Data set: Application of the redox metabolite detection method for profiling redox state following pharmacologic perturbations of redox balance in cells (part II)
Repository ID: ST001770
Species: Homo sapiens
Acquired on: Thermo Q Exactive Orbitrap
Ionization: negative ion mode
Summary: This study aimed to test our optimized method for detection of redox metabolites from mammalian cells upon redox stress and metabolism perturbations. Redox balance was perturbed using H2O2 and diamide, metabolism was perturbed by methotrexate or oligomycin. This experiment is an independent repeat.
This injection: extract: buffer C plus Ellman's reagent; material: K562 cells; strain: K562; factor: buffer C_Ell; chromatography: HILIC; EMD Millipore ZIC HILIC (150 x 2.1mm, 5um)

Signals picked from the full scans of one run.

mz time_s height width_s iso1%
514.285 127 2.3e5 6 21
289.932 127 1.6e5 4 -
117.929 127 1.6e5 56 -
321.001 127 1.4e5 9 -
143.071 127 1.2e5 9 -
224.039 127 1.2e5 4 -
177.092 127 1.1e5 9 -
223.029 127 8.9e4 40 -
249.150 127 8.3e4 6 -
834.590 127 7.8e4 13 -
292.192 127 7.6e4 11 -
235.134 127 7.0e4 17 -
457.054 127 6.8e4 6 -
207.139 127 6.8e4 9 -
253.145 127 6.3e4 24 -
519.986 127 5.7e4 6 -
321.985 128 6.1e4 9 -
195.030 129 5.2e5 9 -
196.007 129 4.7e5 9 -
122.991 129 3.4e5 9 -
155.993 129 2.0e5 11 -
805.584 129 1.4e5 28 -
517.989 129 1.4e5 11 -
239.997 129 1.3e5 5 -
159.103 129 1.3e5 9 -
110.991 129 1.3e5 13 -
235.171 129 1.3e5 68 -
238.109 129 9.1e4 18 -
228.161 129 9.1e4 4 -
225.008 129 7.7e4 6 -
173.118 129 7.2e4 11 -
295.898 130 3.9e5 6 -
238.067 130 1.1e5 9 -
171.103 131 6.4e5 17 13
268.065 131 3.5e5 9 12
360.240 131 2.8e5 8 12
155.000 131 2.4e5 11 -
297.895 131 1.8e5 5 -
281.060 131 1.7e5 6 -
275.964 131 1.6e5 13 -
344.036 131 1.5e5 4 -
170.028 131 1.2e5 9 -
134.047 131 1.1e5 13 -
243.172 131 1.0e5 8 -
747.522 131 1.0e5 17 -
293.918 131 9.3e4 4 -
521.994 131 8.7e4 9 -
127.077 131 7.6e4 11 -
513.994 131 7.6e4 11 -
182.010 131 7.6e4 9 -
514.673 131 6.9e4 9 72
261.149 131 5.7e4 6 -
231.975 133 9.2e5 13 -
291.921 133 3.1e5 6 -
289.923 133 2.6e5 6 -
561.971 133 7.9e4 9 -
350.119 134 6.8e5 5 18
121.030 134 4.4e5 84 -
174.056 134 3.2e5 11 -
464.302 134 2.6e5 6 48
372.157 134 2.5e5 5 23
185.987 134 2.2e5 13 -
154.087 134 2.1e5 13 -
429.629 134 2.1e5 7 58
349.087 134 1.9e5 6 28
175.098 134 1.7e5 9 -
557.082 134 1.6e5 5 -
157.087 134 1.5e5 30 -
238.128 134 1.5e5 15 -
499.954 134 1.3e5 4 -
272.141 134 1.2e5 4 -
318.986 134 1.2e5 6 -
758.575 134 1.1e5 22 -
150.020 134 1.0e5 9 -
273.171 134 1.0e5 5 -
215.083 134 1.0e5 9 -
231.124 134 9.6e4 8 -
788.551 134 9.4e4 9 -
236.125 134 9.1e4 11 -
764.529 134 9.0e4 9 -
233.970 134 8.9e4 11 -
269.140 134 8.4e4 6 -
241.145 134 8.3e4 10 -
227.093 134 7.0e4 6 -
199.098 134 7.0e4 9 -
114.056 134 6.8e4 13 -
407.130 134 6.7e4 6 -
260.493 134 6.7e4 11 -
229.156 134 5.7e4 6 -
245.130 135 5.4e5 6 11
254.698 135 4.4e5 10 38
236.039 135 1.4e5 5 -
408.124 135 9.1e4 6 -
548.147 135 8.1e4 6 -
236.002 136 5.0e5 12 -
236.093 136 4.4e5 6 17
165.019 136 3.9e5 99 -
452.096 136 3.8e5 8 20
207.012 136 1.7e5 9 -
381.124 136 1.5e5 8 7
183.103 136 1.4e5 9 -
147.030 136 1.3e5 11 -
167.048 136 1.3e5 9 -
723.521 136 1.2e5 13 -
260.114 136 1.2e5 3 -
779.569 136 1.1e5 26 -
270.044 136 1.0e5 3 -
261.124 136 1.0e5 4 -
301.158 136 9.8e4 5 -
184.098 136 9.8e4 19 -
309.102 136 9.6e4 9 -
169.087 136 9.3e4 30 -
728.528 136 8.5e4 15 -
762.554 136 8.2e4 9 -
832.575 136 8.2e4 19 -
263.577 136 7.8e4 5 -
336.996 136 7.4e4 9 -
302.990 136 6.6e4 6 -
487.650 136 6.6e4 9 -
501.666 136 6.2e4 11 -
232.978 136 5.8e4 11 -
331.188 136 5.8e4 4 -
531.087 137 7.9e4 9 -
202.109 138 9.1e5 22 11
192.013 138 4.4e5 13 -
197.013 138 3.2e5 11 -
279.992 138 2.2e5 12 -
239.056 138 1.7e5 6 23
117.019 138 1.6e5 78 -
206.005 138 1.5e5 13 -
873.676 138 1.3e5 45 -
515.982 138 8.1e4 19 -
277.029 138 7.8e4 5 -
161.046 138 7.7e4 15 -
480.976 138 7.3e4 6 -
78.011 138 6.9e4 54 -
185.082 138 6.3e4 32 -
299.901 138 6.1e4 11 -
141.983 140 8.5e5 13 -
143.980 140 3.1e5 13 -
126.996 140 2.4e5 11 -
503.982 140 1.3e5 11 -
156.983 140 1.0e5 11 -
423.965 140 9.2e4 10 -
237.006 140 6.7e4 9 -
261.135 140 6.3e4 11 -
445.947 140 6.1e4 11 -
185.112 142 1.5e5 80 -
213.006 142 6.2e4 13 -
213.998 142 5.9e4 9 -
94.993 142 5.9e4 19 -
239.968 142 5.7e4 9 -
135.057 144 1.5e5 17 -
138.015 144 1.2e5 13 -
116.960 144 9.0e4 65 -
752.551 144 8.9e4 11 -
209.990 144 8.4e4 11 -
128.072 144 6.2e4 22 -
147.020 147 1.0e6 17 -
91.022 147 9.9e5 13 -
125.024 149 1.0e5 13 -
163.062 149 9.4e4 76 -
171.066 149 9.3e4 63 -
225.077 149 8.6e4 11 -
701.537 149 7.3e4 17 -
904.559 149 7.1e4 13 -
236.125 149 7.1e4 10 -
172.992 151 7.8e5 11 -
151.040 151 5.9e5 11 -
195.066 151 3.1e5 13 -
169.098 151 2.7e5 90 -
149.000 151 1.9e5 9 -
148.988 151 1.4e5 17 -
136.017 151 1.2e5 11 -
155.108 151 8.1e4 11 -
130.051 151 8.1e4 26 -
228.205 151 8.0e4 19 -
135.002 151 8.0e4 13 -
96.977 151 7.2e4 9 -
137.025 151 6.6e4 17 -
139.023 151 6.1e4 15 -
178.983 153 2.5e5 22 -
206.082 153 2.2e5 19 -
200.003 153 1.2e5 15 -
143.072 153 1.2e5 45 -
182.082 153 8.9e4 19 -
102.056 153 8.1e4 24 -
112.052 155 2.0e5 84 -
171.012 155 1.5e5 11 -
549.951 155 1.1e5 23 -
147.030 155 1.1e5 58 -
151.993 155 8.7e4 19 -
185.155 155 8.1e4 54 -
122.025 155 7.5e4 9 -
92.022 155 7.0e4 11 -
248.973 155 6.7e4 14 -
182.987 155 6.4e4 11 -
167.005 155 5.5e4 9 -
131.072 157 2.4e5 19 -
165.056 157 1.7e5 15 -
